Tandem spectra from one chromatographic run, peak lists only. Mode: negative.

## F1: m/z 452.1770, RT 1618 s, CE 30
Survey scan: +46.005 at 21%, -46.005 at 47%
61.9884 / 999
100.9344 / 384
150.9963 / 281
381.8358 / 296

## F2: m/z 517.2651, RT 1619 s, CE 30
59.0137 / 999
79.9645 / 739
97.9610 / 735
100.9336 / 715
125.1690 / 728
357.2773 / 732

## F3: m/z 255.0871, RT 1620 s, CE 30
50.0012 / 999

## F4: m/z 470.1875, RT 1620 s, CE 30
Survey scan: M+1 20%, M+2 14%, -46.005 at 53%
61.9883 / 999
89.0049 / 210
135.4089 / 209
148.8242 / 200
212.7159 / 212
335.5852 / 238

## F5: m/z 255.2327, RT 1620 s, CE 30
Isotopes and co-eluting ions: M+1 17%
87.0085 / 9
123.0814 / 5
173.0455 / 12
255.2327 / 999

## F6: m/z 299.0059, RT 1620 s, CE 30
59.0139 / 172
87.0089 / 167
217.0029 / 999
255.7820 / 125

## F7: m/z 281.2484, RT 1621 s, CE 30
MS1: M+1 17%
281.1408 / 6
281.1840 / 8
281.2485 / 999
281.3120 / 5
281.3301 / 6

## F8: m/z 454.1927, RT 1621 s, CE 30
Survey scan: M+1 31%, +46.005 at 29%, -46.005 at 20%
61.9881 / 999
68.5679 / 191
87.0500 / 201
429.7201 / 229

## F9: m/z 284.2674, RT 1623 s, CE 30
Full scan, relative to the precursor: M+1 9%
59.0138 / 159
60.9096 / 97
127.8685 / 94
146.8663 / 94
227.7858 / 92
284.2672 / 999

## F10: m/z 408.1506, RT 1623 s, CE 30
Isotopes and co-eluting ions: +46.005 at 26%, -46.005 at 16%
61.9883 / 999
100.1237 / 310
147.1066 / 297
236.0730 / 345
340.3148 / 277

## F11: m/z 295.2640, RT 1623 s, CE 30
55.4793 / 110
73.1053 / 104
130.8170 / 131
295.2638 / 999

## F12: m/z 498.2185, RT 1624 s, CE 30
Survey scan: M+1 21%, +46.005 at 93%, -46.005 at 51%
55.6199 / 238
56.2528 / 278
61.9883 / 999
84.4000 / 273
85.3841 / 248
100.0390 / 266
106.4802 / 284
110.9479 / 230
158.3922 / 245

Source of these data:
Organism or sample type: Caenorhabditis elegans
MS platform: Thermo Orbitrap ID-X Tribrid
Study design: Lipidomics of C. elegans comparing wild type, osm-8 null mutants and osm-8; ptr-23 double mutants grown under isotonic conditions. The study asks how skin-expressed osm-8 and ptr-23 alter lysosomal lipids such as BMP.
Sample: medium: NGM plates with OP50, 51 mM NaCl; genotype: osm-8(dr170) ptr-23(dr180) double mutant; material: whole worms (day 1 adults); time: day 1 adult; method: negative mode lipidomics, C18
Data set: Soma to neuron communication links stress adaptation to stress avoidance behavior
